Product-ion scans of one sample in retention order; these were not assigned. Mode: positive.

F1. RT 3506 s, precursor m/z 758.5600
89.0603=14
133.0860=13
177.1122=3
184.0734=31
283.2630=100
284.2664=5

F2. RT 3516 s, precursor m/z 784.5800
89.0603=6
133.0861=5
159.0653=2
184.0734=100
185.0769=3
283.2632=15
309.2788=22

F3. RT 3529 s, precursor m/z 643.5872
59.0499=4
87.0446=3
89.0602=4
101.0601=3
117.0911=3
133.0860=4
153.0034=19
155.0189=15
171.0139=100
194.0297=3
345.2551=5
365.1355=7
389.2894=5
391.3055=70
392.3081=6
407.3004=19
602.4893=3
643.5870=19

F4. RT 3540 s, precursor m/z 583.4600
89.0602=7
133.0860=6
252.2684=12
253.2718=3
264.2684=48
265.2719=12
282.2790=6
283.2629=100
284.2663=32
546.5242=2

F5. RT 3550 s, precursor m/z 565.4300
89.0603=7
133.0860=5
252.2685=22
253.2719=5
264.2685=84
265.2719=20
282.2791=11
283.2630=100
284.2664=7
300.2898=2
309.2787=16
310.2820=6
534.5248=2
546.5245=3

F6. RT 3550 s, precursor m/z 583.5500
89.0602=7
133.0860=6
252.2684=11
253.2718=3
264.2684=40
265.2718=11
282.2790=5
283.2629=100
284.2662=34

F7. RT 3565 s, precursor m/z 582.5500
89.0603=5
133.0861=5
252.2686=10
264.2686=40
265.2721=2
282.2792=5
283.2631=100
284.2665=8
546.5246=3

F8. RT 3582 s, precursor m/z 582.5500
89.0603=6
133.0861=6
252.2686=20
264.2686=81
265.2720=3
282.2792=11
283.2631=100
284.2665=7
300.2898=3
534.5248=4
546.5244=6

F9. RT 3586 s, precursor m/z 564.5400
89.0603=6
133.0860=5
209.1172=2
237.1121=4
247.2420=3
252.2685=15
264.2684=57
265.2719=3
282.2790=7
283.2631=5
305.0654=2
309.2786=100
310.2820=9
546.5250=3

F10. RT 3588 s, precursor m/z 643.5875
59.0499=3
87.0446=2
89.0602=4
133.0860=5
137.0085=3
153.0034=18
155.0190=16
171.0139=100
172.0129=3
194.0300=3
345.2556=2
389.2903=6
391.3056=67
392.3078=6
407.3006=17
602.4880=2
643.5872=18

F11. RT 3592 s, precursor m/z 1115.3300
115.0757=81
184.0736=21
235.0964=13
239.0952=11
281.1018=23
285.2067=10
309.2805=18
311.2945=62
329.2476=11
349.1643=100
361.0251=13
469.1866=24
583.2556=65
584.2572=23
599.5022=10
731.9284=11
733.1012=14
817.3417=10

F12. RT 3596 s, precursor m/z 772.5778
89.0602=15
133.0860=13
177.1122=3
184.0733=28
297.2786=100
298.2820=4

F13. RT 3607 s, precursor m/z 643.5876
89.0603=2
133.0860=2
137.0085=2
153.0034=18
155.0191=16
171.0140=100
194.0300=2
298.2823=2
389.2900=5
391.3057=67
392.3084=5
407.3007=16
601.4852=2
602.4883=2
643.5874=16

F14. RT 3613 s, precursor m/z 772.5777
89.0603=15
133.0860=14
177.1122=4
184.0734=76
297.2787=100
298.2821=5

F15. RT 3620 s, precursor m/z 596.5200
81.0704=3
89.0602=6
95.0860=3
109.1015=3
133.0860=5
263.2368=2
297.2787=100
298.2821=8
299.2578=32
300.2613=2
313.2735=5
323.2579=4
337.2734=28
561.4876=13

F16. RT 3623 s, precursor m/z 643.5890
89.0603=4
133.0860=3
153.0034=12
155.0190=16
171.0140=100
172.0128=2
297.2788=15
298.2822=19
299.2852=13
389.2901=5
391.3056=65
392.3081=5
407.3007=18
643.5873=16

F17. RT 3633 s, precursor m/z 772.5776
89.0602=16
133.0860=13
177.1121=3
184.0733=75
229.0013=2
230.9978=3
297.2786=100
298.2819=5

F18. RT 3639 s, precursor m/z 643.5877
153.0034=19
155.0191=16
171.0140=100
172.0129=3
297.2789=4
298.2822=5
299.2854=4
389.2903=5
391.3057=63
392.3080=6
407.3008=17
643.5875=17

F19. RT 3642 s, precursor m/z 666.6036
59.0500=4
89.0603=3
117.0913=2
133.0860=2
137.0086=3
153.0033=18
155.0190=16
171.0139=100
297.2786=19
309.2787=17
311.2947=5
323.2942=5
359.0281=7
389.2899=5
391.3056=49
392.3080=3
407.3007=11
643.5868=10

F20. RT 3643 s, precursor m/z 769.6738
184.0733=82
197.0116=13
213.0065=28
214.9856=18
229.0014=78
232.9963=14
247.0120=35
267.0897=12
281.1053=16
283.0846=10
297.1003=9
297.2787=8
309.2787=12
310.2822=11
311.2951=17
435.2776=16
449.2928=8
769.6736=100

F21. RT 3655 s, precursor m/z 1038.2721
73.0476=11
91.0579=39
149.0449=18
167.0555=40
221.0844=19
225.0429=39
239.0949=63
281.0511=10
285.0096=25
299.0616=100
300.0619=18
344.9765=14
355.0698=89
356.0701=23
359.0284=74
360.0290=18
373.0802=12
415.0367=19

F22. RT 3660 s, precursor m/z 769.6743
89.0602=10
184.0733=50
197.0116=14
213.0065=26
214.9857=20
229.0014=80
232.9962=13
247.0119=30
267.0897=10
281.1053=16
283.0846=10
297.1003=11
309.2786=18
310.2820=15
311.2947=38
435.2775=17
449.2931=10
769.6733=100

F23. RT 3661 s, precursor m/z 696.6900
60.0452=3
89.0602=11
133.0860=11
177.1122=3
292.2997=2
309.2785=100
310.2820=9
310.3097=4
328.3207=4
678.6754=5

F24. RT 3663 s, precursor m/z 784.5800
89.0603=10
133.0860=9
177.1122=3
184.0733=100
185.0767=5
309.2785=71
310.2820=4

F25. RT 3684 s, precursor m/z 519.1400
89.0602=6
91.0579=13
149.0449=13
167.0555=32
221.0843=4
223.0639=5
239.0949=9
281.0506=10
299.0616=100
300.0617=7
309.2785=3
311.2943=30
326.3143=4
344.9764=20
359.0280=12
394.0638=4
415.0361=14

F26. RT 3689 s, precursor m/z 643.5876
137.0086=2
153.0034=15
155.0191=15
171.0140=100
172.0132=2
389.2904=5
391.3057=66
392.3083=7
407.3009=16
643.5876=18

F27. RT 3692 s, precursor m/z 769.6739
89.0603=9
159.0651=11
184.0734=22
197.0115=13
213.0066=28
214.9859=19
229.0016=81
232.9965=16
247.0120=39
267.0901=11
281.1057=18
283.0851=8
297.1003=8
311.2945=100
312.2978=29
435.2783=15
449.2940=10
769.6738=96

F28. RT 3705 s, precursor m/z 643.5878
153.0034=19
155.0190=16
171.0140=100
172.0136=3
389.2896=6
391.3058=61
392.3075=5
407.3006=17
643.5867=17

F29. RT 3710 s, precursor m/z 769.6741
89.0603=11
133.0861=9
184.0734=7
197.0117=3
213.0063=6
214.9859=6
229.0015=24
232.9959=3
247.0121=11
267.0901=3
281.1051=4
297.1010=3
299.0806=2
309.2787=3
311.2943=100
312.2976=11
435.2783=3
769.6736=29

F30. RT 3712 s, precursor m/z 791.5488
62.0866=2
89.0602=3
144.1662=2
184.0735=21
225.7491=2
229.1419=2
261.8529=3
269.2118=3
311.2943=11
313.1661=3
628.4742=3
791.5494=100

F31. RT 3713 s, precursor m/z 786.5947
89.0603=12
133.0861=11
177.1122=3
184.0734=100
311.2943=85
312.2978=4

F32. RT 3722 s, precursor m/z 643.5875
137.0086=2
153.0034=19
155.0190=18
171.0139=100
389.2901=5
391.3056=66
392.3082=6
407.3009=15
643.5869=19

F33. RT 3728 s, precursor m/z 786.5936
89.0603=14
133.0861=14
177.1121=3
184.0734=96
185.0766=2
309.2785=2
311.2944=100
312.2974=4

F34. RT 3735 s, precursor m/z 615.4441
313.2740=1
615.4449=100

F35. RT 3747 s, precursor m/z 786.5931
89.0603=12
133.0860=11
177.1122=4
184.0733=39
311.2943=100
312.2978=5

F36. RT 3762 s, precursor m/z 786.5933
89.0603=15
133.0861=13
177.1122=3
184.0734=33
311.2944=100
312.2978=5
395.3132=2

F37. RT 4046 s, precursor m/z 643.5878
137.0085=2
153.0034=18
155.0190=17
171.0140=100
172.0130=4
389.2893=6
391.3058=72
392.3090=6
407.3013=15
643.5878=18

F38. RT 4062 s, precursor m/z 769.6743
184.0731=5
197.0118=15
198.9912=5
213.0067=27
214.9859=19
229.0016=70
232.9966=11
247.0123=32
248.9916=7
267.0902=12
281.1057=14
283.0852=10
297.1009=8
299.0799=6
435.2780=17
449.2928=11
451.2725=9
769.6742=100

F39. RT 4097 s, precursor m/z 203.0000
105.0186=11
115.0393=3
117.9800=4
119.9574=11
129.0184=16
133.0497=31
133.9747=33
135.9904=3
137.9678=5
143.9969=3
151.9853=10
156.9906=3
157.0496=100
161.0961=4
161.9696=10
162.0074=7
178.9602=3
179.9801=16

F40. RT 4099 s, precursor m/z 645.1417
151.0390=100
152.0423=3
327.0669=2
344.0813=14
345.0775=93
346.0811=5

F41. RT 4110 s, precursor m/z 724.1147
151.0389=9
418.0492=3
419.0457=37
436.0608=2
437.0561=17
533.0555=20
550.0701=13
551.0673=100
552.0711=8
569.0784=12
574.0796=2

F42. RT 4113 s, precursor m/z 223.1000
113.9640=11
131.9744=5
137.9642=3
139.9633=3
140.9617=9
141.9586=38
149.0233=100
150.0267=3
155.9747=12
156.9826=12
157.9738=2
158.9723=9
159.9692=37
174.9932=8
177.0547=56
177.9564=8
182.9619=7
200.9724=45

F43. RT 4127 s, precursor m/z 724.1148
151.0390=12
418.0496=6
419.0455=41
436.0593=2
437.0562=17
532.0614=4
533.0552=23
534.0586=2
550.0687=13
551.0672=100
552.0707=10
568.0801=2
569.0782=14

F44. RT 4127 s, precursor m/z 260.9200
89.0603=4
119.0858=4
149.0234=7
191.0590=18
194.0111=6
197.0123=7
209.0696=3
215.0228=3
219.0314=3
219.0541=46
219.8976=13
220.0578=4
233.0806=3
237.0646=6
237.9082=100
238.0006=4
243.0653=5
255.9187=18

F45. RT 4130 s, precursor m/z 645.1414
151.0390=100
152.0423=4
344.0812=15
345.0775=94
346.0809=4

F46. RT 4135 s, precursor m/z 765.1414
418.0498=3
419.0457=20
436.0596=2
437.0562=9
532.0599=4
533.0562=25
550.0705=19
551.0671=100
552.0701=8
568.0813=3
569.0779=16
574.0840=2

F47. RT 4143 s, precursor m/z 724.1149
151.0393=3
418.0491=7
419.0456=40
436.0605=5
437.0563=22
507.0773=6
532.0606=2
533.0560=29
550.0706=14
551.0673=100
552.0719=8
568.0808=3
569.0767=17

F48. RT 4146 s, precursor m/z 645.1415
151.0390=100
152.0423=3
344.0812=15
345.0775=94
346.0810=4

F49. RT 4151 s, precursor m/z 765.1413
418.0493=4
419.0457=17
436.0602=2
437.0562=11
532.0597=4
533.0563=19
550.0708=17
551.0671=100
552.0704=9
568.0808=3
569.0775=23

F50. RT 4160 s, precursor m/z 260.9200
71.0863=4
89.0603=4
119.0859=4
143.1068=4
149.0234=7
191.0592=14
194.0113=6
197.0124=12
215.0229=4
219.0314=4
219.0542=40
219.8978=13
220.0282=4
233.0811=4
237.0647=5
237.9084=100
243.0657=5
255.9190=19

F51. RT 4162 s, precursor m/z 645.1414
151.0390=100
152.0424=4
344.0814=15
345.0776=96
346.0810=4

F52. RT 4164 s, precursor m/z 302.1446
151.0390=10
206.8875=2
219.8976=11
224.8982=5
232.0393=3
237.9083=100
245.0788=4
251.8852=3
251.9241=3
255.8819=3
255.9188=23
256.8811=6
260.9247=2
261.1101=2
262.0496=2
278.8738=4
279.9190=3
302.1444=23

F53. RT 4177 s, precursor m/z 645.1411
151.0390=100
152.0423=4
344.0813=16
345.0775=95
346.0810=5

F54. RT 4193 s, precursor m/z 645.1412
151.0390=100
152.0423=4
344.0812=15
345.0775=92
346.0809=4

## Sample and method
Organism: Aspergillus nidulans
Mass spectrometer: Q Exactive
Study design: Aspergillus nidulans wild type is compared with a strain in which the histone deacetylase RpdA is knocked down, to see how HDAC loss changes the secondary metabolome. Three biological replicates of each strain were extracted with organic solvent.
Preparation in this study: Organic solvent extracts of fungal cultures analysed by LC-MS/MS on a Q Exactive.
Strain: FGSC A4
Extract: organic solvent extract
Genotype: rpdA knockdown
Data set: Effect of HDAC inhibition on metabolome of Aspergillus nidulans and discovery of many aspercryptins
